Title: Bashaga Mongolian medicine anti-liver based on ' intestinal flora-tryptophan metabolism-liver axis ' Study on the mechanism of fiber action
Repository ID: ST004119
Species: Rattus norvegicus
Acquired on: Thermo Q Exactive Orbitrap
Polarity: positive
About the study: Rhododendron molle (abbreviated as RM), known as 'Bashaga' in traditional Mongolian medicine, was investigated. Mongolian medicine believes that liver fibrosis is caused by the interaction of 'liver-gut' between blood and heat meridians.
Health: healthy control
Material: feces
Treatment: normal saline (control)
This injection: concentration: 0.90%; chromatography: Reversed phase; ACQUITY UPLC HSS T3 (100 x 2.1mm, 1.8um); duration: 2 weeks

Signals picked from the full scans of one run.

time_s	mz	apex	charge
391	130.1643	1.4e5	-
394	462.2593	2.2e6	1
394	326.3783	2.1e6	1
394	422.2667	1.9e6	1
394	299.2583	1.6e6	-
394	251.1280	1.3e6	-
394	879.5466	8.9e5	1
394	219.1745	7.3e5	-
394	337.2739	6.1e5	-
394	516.4418	4.6e5	-
394	391.3363	4.3e5	-
394	260.1291	4.0e5	-
394	111.5413	2.9e5	-
394	268.1155	2.8e5	-
394	537.2235	2.1e5	-
394	397.3470	2.1e5	-
394	477.2979	2.0e5	-
394	268.2634	1.6e5	-
394	496.1973	1.5e5	-
394	136.0620	1.3e5	-
396	325.2375	1.6e6	-
396	445.3681	1.3e6	-
396	277.1801	6.9e5	-
396	517.3733	5.0e5	-
396	307.2269	4.7e5	-
396	309.2425	4.5e5	-
396	193.1590	3.1e5	-
396	233.1902	3.0e5	-
396	265.1800	2.8e5	-
396	674.4680	2.3e5	-
396	205.1589	1.7e5	-
398	260.0743	1.8e6	-
398	393.2615	1.7e6	1
398	300.3263	6.9e5	-
398	551.3595	4.8e5	-
398	331.2067	4.2e5	-
398	261.2214	3.8e5	-
398	702.3501	3.5e5	-
398	335.2581	2.5e5	-
398	151.0756	1.7e5	-
398	372.3107	1.5e5	-
398	130.1541	1.5e5	-
398	339.2520	1.4e5	-
400	309.2062	1.5e6	-
400	455.3159	8.5e5	1
400	337.2374	5.6e5	-
400	427.2079	4.3e5	-
400	333.2052	4.3e5	-
400	482.3247	4.3e5	-
400	200.2277	3.7e5	-
400	427.2845	3.1e5	-
400	400.3422	2.5e5	-
400	112.5200	2.4e5	-
400	319.2271	2.2e5	-
400	515.2973	2.1e5	-
400	184.0735	1.5e5	-
400	203.9713	1.2e5	-
402	415.1886	1.1e6	-
402	431.3159	5.3e5	-
402	656.3486	4.6e5	-
402	366.3370	2.6e5	-
405	170.0966	1.5e6	-
405	316.3212	1.5e6	-
405	459.3472	1.4e6	-
405	457.3681	1.3e6	1
405	439.3574	1.3e6	1
405	421.3469	5.7e5	-
405	591.3350	4.4e5	-
405	837.4088	2.5e5	-
405	395.2796	2.2e5	-
405	303.2321	1.9e5	-
405	469.3314	1.8e5	-
407	473.2410	2.2e6	-
407	195.1383	1.9e6	-
407	423.3260	1.9e6	1
407	175.1484	1.7e6	-
407	229.1953	1.6e6	-
407	436.2825	1.6e6	1
407	411.3587	1.5e6	-
407	189.1640	1.4e6	-
407	221.1538	1.4e6	-
407	275.2008	1.3e6	-
407	203.1797	1.3e6	-
407	135.1171	1.3e6	-
407	257.1539	1.2e6	2
407	665.4604	1.2e6	1
407	247.1695	1.2e6	-
407	161.1327	1.1e6	-
407	201.1640	1.1e6	-
407	502.2933	1.0e6	-
407	147.1170	9.4e5	-
407	207.1382	9.3e5	-
407	261.1851	8.4e5	-
407	488.2463	8.2e5	-
407	149.1328	8.2e5	-
407	177.1640	7.3e5	-
407	688.4478	6.9e5	1
407	119.0860	6.9e5	-
407	159.1171	6.8e5	-
407	239.1431	6.8e5	-
